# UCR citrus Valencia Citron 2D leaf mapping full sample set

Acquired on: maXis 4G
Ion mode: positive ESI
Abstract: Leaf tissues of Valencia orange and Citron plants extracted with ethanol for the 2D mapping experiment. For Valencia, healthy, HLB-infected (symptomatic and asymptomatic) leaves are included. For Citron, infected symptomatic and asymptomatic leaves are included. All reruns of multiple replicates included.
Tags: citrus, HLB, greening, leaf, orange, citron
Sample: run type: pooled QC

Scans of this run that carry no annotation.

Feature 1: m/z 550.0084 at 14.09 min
intense: m/z 526.993
moderate: m/z 95.012	115.957	133.971	247.933	453.919	525.987	526.499	527.482	531.508	537.004	538.489
faint: m/z 75.934	211.018	224.939	244.906	446.859	455.002

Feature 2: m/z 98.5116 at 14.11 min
intense: m/z 87.003	96.009
moderate: m/z 86.005	95.011

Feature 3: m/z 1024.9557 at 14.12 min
intense: m/z 1001.946	1003.931
moderate: m/z 212.916	440.889	545.960	677.976	754.606	789.980	887.908	889.939	902.036	922.010	941.919	1001.873	1002.952
faint: m/z 317.897	790.028	1011.930

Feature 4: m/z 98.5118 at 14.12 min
intense: m/z 87.004	96.008
faint: m/z 90.948

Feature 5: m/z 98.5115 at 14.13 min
intense: m/z 87.003	96.008
moderate: m/z 77.998
faint: m/z 86.004	88.005	89.937	90.945	95.859	96.111	96.134

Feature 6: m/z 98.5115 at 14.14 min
intense: m/z 87.004	96.009
faint: m/z 87.999	89.941	89.951	97.007

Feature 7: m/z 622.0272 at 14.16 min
intense: m/z 622.029
moderate: m/z 540.010
faint: m/z 148.965	181.960	204.982	228.911	247.933	288.938	309.013	415.971	418.245	469.934	476.002	477.982	509.415	558.017	600.685	601.060

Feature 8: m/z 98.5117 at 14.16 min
intense: m/z 87.003	96.009
moderate: m/z 86.007	97.010
faint: m/z 90.009	90.948

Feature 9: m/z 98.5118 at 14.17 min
intense: m/z 87.004	96.008
moderate: m/z 86.004	90.947

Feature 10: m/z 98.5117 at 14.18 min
intense: m/z 87.004	96.008
faint: m/z 78.004	90.948	95.011	97.009

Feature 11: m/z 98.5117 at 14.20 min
intense: m/z 87.004	96.008
moderate: m/z 86.007
faint: m/z 77.998	82.991

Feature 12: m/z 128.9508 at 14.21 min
intense: m/z 128.949
moderate: m/z 90.946
faint: m/z 87.943	89.011	107.995	108.957	110.035	112.000	115.939	117.978	118.017

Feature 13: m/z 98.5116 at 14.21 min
intense: m/z 87.003	96.009
moderate: m/z 86.004
faint: m/z 78.001	80.992	90.945

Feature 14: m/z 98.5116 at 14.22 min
intense: m/z 87.004
moderate: m/z 96.007
faint: m/z 78.003

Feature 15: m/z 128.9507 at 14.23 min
intense: m/z 128.949
moderate: m/z 106.943	117.014	118.942
faint: m/z 86.053	99.950	118.965

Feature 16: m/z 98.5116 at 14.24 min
intense: m/z 87.004	96.008
faint: m/z 78.000	88.951	95.989	96.110	97.011

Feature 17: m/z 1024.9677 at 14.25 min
intense: m/z 1001.939	1003.930	1024.961
moderate: m/z 246.923	272.931	677.988	1004.948
faint: m/z 174.943	342.932	441.912	449.655	474.936	552.050	565.991	627.892	789.995	810.990	984.649

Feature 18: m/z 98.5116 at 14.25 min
intense: m/z 87.002	96.009
moderate: m/z 77.997
faint: m/z 86.007	90.947	95.012	97.008

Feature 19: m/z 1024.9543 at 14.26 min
intense: m/z 1001.941	1003.929	1024.965
moderate: m/z 247.936	544.159	678.967	896.707	1002.895	1002.951	1004.925	1004.969	1013.930
faint: m/z 159.968	205.003	245.938	263.955	528.672	932.502

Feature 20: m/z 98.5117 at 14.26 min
intense: m/z 87.004	96.008
moderate: m/z 87.101	88.005	95.006
faint: m/z 90.948

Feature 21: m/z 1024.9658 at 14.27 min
intense: m/z 1001.942	1002.948	1003.945
moderate: m/z 677.987	678.966	789.980	1004.959	1024.967
faint: m/z 303.844	309.974	546.976	643.882	834.972	845.462	855.407	911.986	920.040	1002.592

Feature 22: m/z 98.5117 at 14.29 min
intense: m/z 87.004	96.009
faint: m/z 78.000	90.941

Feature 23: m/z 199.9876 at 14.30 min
intense: m/z 128.951	146.961	158.964	176.972	177.953	177.978	195.967
moderate: m/z 118.939	131.973	141.955	153.958	154.964	157.973	159.969
faint: m/z 113.960	132.990	189.933	196.980

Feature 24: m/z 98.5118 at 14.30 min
intense: m/z 87.004	96.009
moderate: m/z 97.011
faint: m/z 77.998	86.008	90.942

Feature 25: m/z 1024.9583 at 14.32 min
intense: m/z 1001.944	1003.944	1024.954
moderate: m/z 512.876	677.976	1002.938	1004.943
faint: m/z 121.960	246.946	285.974	317.934	402.865	565.619	567.659	769.988	789.966	891.968	981.935

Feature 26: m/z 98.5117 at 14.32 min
intense: m/z 87.004	96.009	98.511
moderate: m/z 77.999

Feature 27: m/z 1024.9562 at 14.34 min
intense: m/z 1001.942	1003.947	1024.951
moderate: m/z 247.931	1002.954
faint: m/z 175.987	245.925	250.920	326.862	424.882	480.893	680.576	749.982	777.914	790.021	791.013	902.008	902.966

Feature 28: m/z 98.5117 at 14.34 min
intense: m/z 87.003	96.011

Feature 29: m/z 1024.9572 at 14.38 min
intense: m/z 677.972	1001.941	1003.926	1024.953
moderate: m/z 399.870	576.967	789.976	889.946	1002.950	1003.982	1004.920	1011.931	1012.933
faint: m/z 603.944	675.985	679.979	749.981	790.033

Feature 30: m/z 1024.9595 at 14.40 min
intense: m/z 1001.939	1003.938	1024.960
moderate: m/z 366.801	565.960	789.987	816.626	887.493	889.926	1002.942	1011.946
faint: m/z 202.936	252.935	391.961	605.675	627.884	848.072	942.920
